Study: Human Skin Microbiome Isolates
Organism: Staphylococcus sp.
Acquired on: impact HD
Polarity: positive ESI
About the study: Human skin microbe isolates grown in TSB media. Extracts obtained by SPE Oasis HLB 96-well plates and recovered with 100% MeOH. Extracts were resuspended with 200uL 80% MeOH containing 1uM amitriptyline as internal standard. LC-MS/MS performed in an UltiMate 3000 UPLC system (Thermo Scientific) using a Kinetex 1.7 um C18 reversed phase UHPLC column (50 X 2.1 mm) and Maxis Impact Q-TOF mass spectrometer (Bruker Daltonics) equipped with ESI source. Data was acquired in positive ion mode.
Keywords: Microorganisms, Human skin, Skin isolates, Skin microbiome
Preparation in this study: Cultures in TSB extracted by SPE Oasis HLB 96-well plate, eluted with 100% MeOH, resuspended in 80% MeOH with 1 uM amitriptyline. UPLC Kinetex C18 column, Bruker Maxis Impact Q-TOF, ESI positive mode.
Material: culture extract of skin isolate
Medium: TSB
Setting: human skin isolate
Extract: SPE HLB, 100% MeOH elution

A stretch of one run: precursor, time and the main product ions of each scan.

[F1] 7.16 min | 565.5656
190.8799: 2; 281.2799: 18; 282.2652: 98; 283.2686: 21; 284.2753: 4; 299.2926: 20; 300.2961: 7; 309.3149: 13; 310.2987: 100; 311.3012: 25; 312.3074: 4; 327.3249: 21; 328.3305: 6; 565.5637: 5

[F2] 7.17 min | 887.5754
194.9801: 1; 299.2440: 1; 383.2295: 1; 631.3215: 2; 632.3250: 1; 645.3428: 6; 646.3577: 2; 887.5751: 100

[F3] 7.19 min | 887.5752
285.2264: 1; 299.2448: 2; 383.2125: 1; 523.4891: 1; 524.4731: 1; 631.3403: 2; 632.3408: 1; 645.3443: 6; 646.3484: 2; 647.3477: 1; 659.3631: 1; 725.5424: 1; 887.5768: 100

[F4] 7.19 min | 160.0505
91.0199: 6; 115.0240: 12; 116.0268: 6; 117.0261: 14; 130.0363: 100; 131.0408: 9; 132.0517: 26; 142.0412: 7; 143.0468: 21; 158.0340: 5; 160.0503: 39

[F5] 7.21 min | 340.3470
86.0625: 2; 88.0402: 4; 93.0354: 2; 100.0420: 2; 102.0580: 10; 109.0702: 2; 116.0766: 7; 123.0855: 2; 130.0928: 2; 163.1248: 2; 214.1948: 2; 256.2492: 4; 284.2788: 2; 340.3468: 100

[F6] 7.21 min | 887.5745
284.7939: 1; 300.2499: 2; 524.4827: 2; 525.4873: 1; 631.3360: 2; 645.3507: 9; 646.3469: 2; 659.3619: 2; 725.5473: 2; 887.5758: 100

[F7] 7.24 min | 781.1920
73.0092: 3; 150.0206: 2; 167.0344: 2; 223.0446: 9; 224.0475: 3; 225.0370: 2; 227.0207: 2; 266.9809: 2; 268.9826: 2; 281.0360: 5; 283.0308: 3; 284.9966: 7; 285.9941: 5; 286.9956: 3; 297.0692: 2; 299.0475: 7; 300.0489: 6; 301.0481: 6; 342.0135: 3; 343.0012: 2; 355.0605: 15; 356.0610: 13; 357.0582: 16; 358.0576: 5; 359.0154: 7; 360.0193: 6; 361.0169: 8; 371.0926: 6; 372.0949: 4; 373.0913: 8; 430.0871: 2; 431.0813: 3; 447.1059: 3; 551.3221: 2; 778.7753: 2; 781.1901: 100

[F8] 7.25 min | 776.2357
73.0083: 4; 149.0182: 8; 167.0297: 8; 223.0428: 33; 224.0466: 5; 225.0262: 13; 239.0768: 5; 266.9822: 11; 281.0352: 13; 282.0381: 4; 284.9957: 30; 285.9975: 6; 286.9926: 4; 297.0697: 9; 299.0486: 52; 300.0515: 12; 301.0434: 8; 341.0065: 13; 342.0082: 6; 355.0595: 100; 356.0614: 43; 357.0594: 22; 358.0536: 6; 359.0190: 36; 360.0163: 14; 361.0166: 9; 371.0917: 32; 372.0923: 13; 373.0822: 7; 415.0276: 7; 429.0824: 29; 430.0838: 11; 431.0817: 6; 445.1139: 8; 504.1042: 6; 603.5328: 6

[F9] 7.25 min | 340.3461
74.0209: 4; 88.0392: 11; 100.0418: 5; 102.0575: 6; 116.0756: 6; 121.0714: 4; 200.1772: 5; 256.2458: 6; 338.3291: 8; 340.3470: 100

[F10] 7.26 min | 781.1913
73.0080: 2; 149.0183: 3; 167.0302: 3; 223.0438: 10; 224.0448: 3; 225.0338: 5; 266.9827: 3; 281.0364: 3; 282.0388: 3; 283.0365: 3; 284.9949: 10; 285.9945: 3; 286.9919: 6; 297.0692: 2; 299.0494: 13; 300.0479: 8; 301.0465: 8; 341.0086: 4; 343.0079: 4; 355.0599: 21; 356.0596: 17; 357.0583: 20; 358.0583: 5; 359.0176: 9; 360.0191: 11; 361.0182: 9; 371.0921: 3; 372.0923: 4; 373.0919: 4; 417.0273: 2; 429.0787: 4; 430.0854: 3; 431.0813: 6; 432.0777: 2; 607.3969: 2; 781.1907: 100

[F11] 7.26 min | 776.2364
73.0102: 6; 149.0183: 7; 167.0316: 6; 194.9824: 4; 223.0448: 21; 224.0453: 7; 225.0243: 8; 266.9854: 6; 281.0369: 15; 283.0345: 3; 284.9959: 22; 285.9963: 5; 286.9942: 5; 297.0677: 6; 299.0494: 42; 300.0490: 12; 301.0494: 8; 341.0074: 13; 342.0066: 4; 355.0600: 100; 356.0610: 31; 357.0594: 20; 358.0620: 3; 359.0197: 34; 360.0186: 11; 361.0161: 7; 371.0921: 28; 372.0916: 8; 373.0880: 8; 415.0337: 5; 429.0826: 18; 430.0851: 6; 431.0813: 5; 445.1138: 6; 446.1170: 3; 603.5487: 3

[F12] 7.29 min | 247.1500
83.0245: 4; 107.0281: 10; 120.0511: 5; 124.0573: 100; 125.0585: 9; 148.0600: 27; 149.0575: 4; 154.0478: 5; 165.0898: 5; 172.0869: 2

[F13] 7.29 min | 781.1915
73.0092: 3; 167.0319: 5; 223.0444: 7; 224.0447: 5; 225.0288: 5; 225.0399: 6; 226.0254: 2; 239.0768: 2; 266.9846: 5; 267.9799: 2; 281.0394: 4; 284.9972: 8; 285.9964: 3; 286.9937: 5; 297.0670: 3; 299.0487: 13; 300.0488: 10; 301.0465: 7; 341.0096: 3; 342.0085: 4; 343.0052: 4; 355.0590: 24; 356.0611: 20; 357.0605: 27; 358.0587: 5; 359.0190: 11; 360.0212: 7; 361.0152: 7; 363.0111: 3; 371.0908: 4; 372.0970: 5; 373.0908: 8; 429.0793: 5; 430.0861: 5; 431.0778: 3; 781.1920: 100

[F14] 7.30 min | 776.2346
73.0084: 9; 149.0178: 8; 207.0111: 7; 223.0450: 30; 224.0433: 4; 225.0243: 13; 239.0793: 7; 266.9837: 4; 281.0375: 21; 282.0398: 5; 284.9970: 30; 285.9936: 7; 286.9969: 6; 297.0686: 12; 299.0501: 42; 300.0469: 14; 301.0466: 8; 303.0093: 5; 341.0073: 14; 355.0597: 100; 356.0585: 26; 357.0590: 21; 358.0508: 6; 359.0176: 29; 360.0204: 9; 361.0160: 15; 371.0926: 28; 372.0980: 9; 373.0846: 5; 415.0251: 5; 429.0807: 22; 430.0823: 10; 431.0829: 5; 445.1134: 5; 603.5371: 9; 711.5236: 4

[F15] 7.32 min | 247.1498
65.9951: 2; 83.0258: 4; 98.0264: 4; 107.0273: 15; 120.0502: 5; 124.0574: 100; 125.0595: 5; 148.0596: 18; 154.0487: 11; 165.0883: 8; 189.0920: 2

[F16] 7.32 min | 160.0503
102.0118: 5; 115.0218: 12; 117.0261: 19; 130.0364: 100; 131.0446: 12; 132.0511: 39; 142.0369: 12; 143.0459: 17; 158.0332: 10; 160.0495: 44

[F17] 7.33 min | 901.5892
313.2596: 1; 631.3362: 3; 645.3477: 6; 646.3644: 2; 659.3698: 3; 673.3720: 2; 901.5916: 100

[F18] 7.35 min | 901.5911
300.2507: 1; 631.3208: 2; 645.3486: 5; 646.3527: 2; 647.3760: 1; 659.3686: 3; 661.3794: 1; 673.3810: 1; 901.5904: 100

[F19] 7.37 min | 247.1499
70.0274: 2; 83.0248: 5; 103.0226: 2; 107.0275: 5; 120.0509: 11; 124.0572: 100; 125.0600: 6; 148.0600: 25; 154.0490: 7; 165.0886: 7

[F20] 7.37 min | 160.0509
115.0226: 29; 117.0265: 8; 130.0366: 100; 131.0421: 14; 132.0523: 31; 142.0385: 6; 143.0458: 41; 160.0499: 46

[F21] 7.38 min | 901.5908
539.4890: 1; 631.3325: 2; 645.3405: 7; 646.3476: 3; 659.3669: 3; 901.5901: 100

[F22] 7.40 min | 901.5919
299.2459: 2; 314.2626: 1; 617.3083: 1; 631.3364: 2; 645.3481: 11; 646.3389: 1; 659.3641: 4; 901.5901: 100

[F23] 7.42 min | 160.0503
105.0378: 5; 115.0225: 22; 117.0262: 17; 120.0285: 5; 130.0362: 100; 131.0409: 9; 132.0517: 24; 142.0369: 10; 143.0461: 26; 160.0509: 42

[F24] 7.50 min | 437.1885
183.1272: 5; 435.1953: 5; 435.2659: 8; 437.1871: 100

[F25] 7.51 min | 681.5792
70.0257: 8; 115.0553: 100; 116.0401: 16; 116.0570: 6; 133.0684: 10; 141.0393: 3; 159.0515: 6; 237.2027: 6; 254.2300: 2; 305.2813: 4; 333.2802: 15; 334.2827: 3; 351.2908: 60; 352.2794: 30; 353.2794: 10; 369.3019: 43; 370.3044: 15; 387.3152: 5; 681.5778: 47

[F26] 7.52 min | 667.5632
70.0261: 12; 83.0488: 2; 115.0553: 100; 116.0401: 21; 116.0597: 6; 123.0135: 3; 133.0704: 6; 141.0366: 2; 159.0510: 14; 160.0521: 3; 219.1901: 3; 237.2048: 11; 254.2317: 5; 283.2497: 20; 305.2817: 3; 309.2715: 3; 311.2811: 17; 312.2866: 3; 333.2777: 17; 334.2802: 6; 351.2914: 59; 352.2785: 41; 353.2830: 8; 369.3021: 47; 370.3048: 14; 387.3164: 9; 495.2602: 3; 496.2610: 3; 497.2744: 2; 551.3264: 2; 552.3333: 3; 608.3911: 3; 649.5399: 3; 650.5452: 3; 664.4512: 3; 667.5587: 52

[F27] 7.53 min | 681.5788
70.0260: 5; 83.0482: 2; 97.0667: 3; 115.0554: 100; 116.0400: 16; 116.0577: 6; 133.0698: 7; 159.0505: 8; 237.2049: 7; 254.2333: 3; 305.2815: 3; 309.2747: 2; 333.2791: 16; 334.2797: 2; 351.2902: 60; 352.2780: 38; 353.2809: 9; 369.3016: 45; 370.3048: 17; 387.3155: 5; 551.3238: 2; 681.5791: 46

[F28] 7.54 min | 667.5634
70.0258: 7; 115.0554: 100; 116.0394: 14; 116.0592: 7; 133.0686: 11; 141.0400: 3; 159.0518: 7; 160.0537: 2; 219.1907: 3; 237.2047: 6; 254.2334: 5; 283.2499: 11; 284.2461: 3; 309.2681: 2; 311.2834: 18; 333.2782: 14; 334.2808: 5; 351.2904: 48; 352.2785: 34; 353.2758: 8; 369.3021: 44; 370.3060: 17; 371.3126: 2; 387.3156: 6; 496.2673: 4; 497.2807: 2; 552.3284: 3; 664.4468: 2; 665.4279: 2; 667.5641: 52

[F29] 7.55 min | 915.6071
127.0084: 1; 299.2522: 2; 300.2470: 1; 327.2776: 1; 551.5009: 1; 645.3490: 5; 646.3550: 2; 647.3529: 1; 673.3835: 2; 674.3918: 1; 857.2040: 1; 915.6067: 100

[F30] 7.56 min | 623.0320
287.9326: 4; 289.9287: 9; 329.9468: 4; 331.9428: 10; 333.9367: 4; 351.9492: 9; 353.9467: 5; 373.9554: 5; 393.9627: 23; 395.9575: 4; 413.9701: 14; 415.9655: 14; 455.9815: 18; 457.9776: 7; 475.9895: 19; 477.9852: 37; 540.0031: 100; 541.0060: 9; 558.0150: 30; 623.0314: 88

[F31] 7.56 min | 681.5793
70.0262: 8; 114.0229: 2; 115.0555: 100; 116.0395: 18; 116.0592: 8; 119.0534: 3; 133.0696: 9; 135.0887: 2; 141.0390: 4; 159.0515: 10; 219.1929: 3; 237.2009: 8; 254.2311: 4; 305.2809: 5; 306.2741: 2; 309.2794: 2; 333.2783: 21; 334.2821: 5; 351.2903: 63; 352.2798: 33; 353.2813: 9; 369.3011: 58; 370.3031: 16; 371.3046: 2; 387.3131: 5; 495.2590: 2; 664.5598: 2; 681.5795: 65

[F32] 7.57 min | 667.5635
70.0273: 7; 115.0554: 100; 116.0391: 23; 116.0591: 10; 133.0685: 6; 159.0502: 5; 219.1916: 3; 237.2062: 2; 283.2486: 16; 284.2507: 5; 305.2798: 4; 306.2708: 2; 311.2834: 17; 312.2849: 3; 333.2806: 14; 334.2812: 5; 351.2908: 50; 352.2784: 36; 353.2803: 8; 354.2798: 3; 369.3024: 44; 370.3008: 11; 387.3145: 4; 496.2680: 3; 664.4293: 2; 667.5640: 50

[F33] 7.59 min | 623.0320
125.9619: 4; 269.9230: 5; 274.9177: 4; 287.9338: 6; 289.9291: 8; 290.9149: 4; 291.9257: 4; 329.9471: 4; 331.9421: 13; 333.9392: 4; 351.9501: 8; 353.9474: 5; 373.9581: 5; 393.9618: 24; 395.9593: 5; 413.9694: 14; 415.9665: 14; 455.9831: 19; 457.9781: 6; 475.9907: 22; 477.9846: 38; 540.0038: 100; 541.0040: 11; 558.0141: 33; 623.0321: 90

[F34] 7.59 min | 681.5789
70.0266: 5; 83.0481: 2; 115.0556: 100; 116.0402: 15; 119.0546: 3; 133.0670: 6; 141.0402: 3; 159.0510: 9; 219.1927: 2; 237.2028: 8; 254.2333: 2; 305.2803: 3; 333.2800: 16; 334.2823: 2; 351.2914: 58; 352.2780: 32; 353.2783: 7; 369.3020: 49; 370.3049: 14; 387.3119: 4; 681.5782: 53

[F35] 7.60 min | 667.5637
70.0256: 14; 88.0386: 2; 97.0396: 4; 99.0351: 2; 111.0883: 3; 113.0393: 4; 115.0551: 100; 116.0395: 33; 133.0681: 7; 149.1084: 3; 158.0540: 3; 159.0516: 11; 160.0538: 3; 237.2048: 5; 283.2480: 18; 305.2798: 4; 306.2634: 4; 309.2673: 2; 311.2843: 19; 312.2862: 3; 333.2788: 15; 334.2844: 5; 351.2910: 54; 352.2767: 35; 353.2817: 9; 369.3027: 49; 370.3042: 13; 371.3027: 3; 387.3165: 8; 437.1917: 3; 495.2598: 2; 496.2682: 6; 552.3215: 3; 665.4227: 3; 667.5610: 52

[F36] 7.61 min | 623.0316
125.9616: 4; 269.9229: 5; 287.9332: 4; 289.9292: 7; 291.9256: 5; 329.9470: 5; 331.9428: 13; 333.9384: 4; 351.9498: 8; 352.9336: 4; 353.9464: 5; 373.9565: 6; 393.9637: 24; 395.9593: 5; 413.9691: 13; 415.9656: 14; 455.9827: 21; 457.9768: 5; 475.9893: 20; 477.9847: 39; 478.9818: 4; 540.0034: 100; 541.0067: 9; 558.0150: 30; 559.0184: 4; 623.0323: 88

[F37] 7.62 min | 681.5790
70.0260: 12; 115.0555: 100; 116.0396: 24; 116.0584: 9; 117.0415: 2; 133.0703: 7; 141.0385: 3; 159.0514: 8; 237.2032: 8; 254.2308: 3; 305.2821: 2; 309.2809: 3; 333.2795: 17; 334.2838: 3; 351.2913: 71; 352.2780: 41; 353.2796: 10; 369.3015: 54; 370.3062: 11; 387.3148: 9; 681.5798: 57

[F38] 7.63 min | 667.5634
70.0261: 6; 83.0493: 3; 97.0700: 2; 113.0403: 4; 115.0549: 100; 116.0396: 20; 116.0585: 9; 117.0575: 2; 133.0695: 10; 135.0861: 2; 159.0502: 10; 237.2034: 7; 283.2482: 19; 284.2520: 3; 306.2649: 2; 311.2834: 25; 312.2872: 3; 333.2778: 14; 334.2881: 4; 351.2914: 52; 352.2770: 35; 353.2827: 9; 369.3004: 32; 370.3055: 12; 387.3076: 4; 388.3145: 3; 439.2023: 3; 440.2064: 3; 496.2598: 5; 552.3285: 3; 622.0327: 2; 650.5485: 2; 664.4356: 3; 665.2725: 3; 665.3615: 2; 667.5637: 43

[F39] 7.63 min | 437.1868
229.1408: 5; 307.1313: 5; 435.2163: 5; 435.2614: 7; 437.1875: 100

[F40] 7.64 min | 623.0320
125.9612: 5; 269.9222: 5; 274.9185: 4; 289.9305: 7; 290.9136: 4; 291.9244: 5; 311.9356: 4; 331.9422: 15; 333.9379: 5; 349.9552: 4; 351.9498: 10; 353.9450: 5; 373.9548: 5; 393.9632: 28; 395.9600: 4; 411.9763: 4; 413.9705: 17; 415.9660: 14; 455.9825: 22; 457.9771: 7; 475.9897: 22; 477.9847: 38; 478.9828: 4; 540.0037: 100; 541.0073: 11; 558.0146: 30; 559.0200: 4; 623.0316: 81
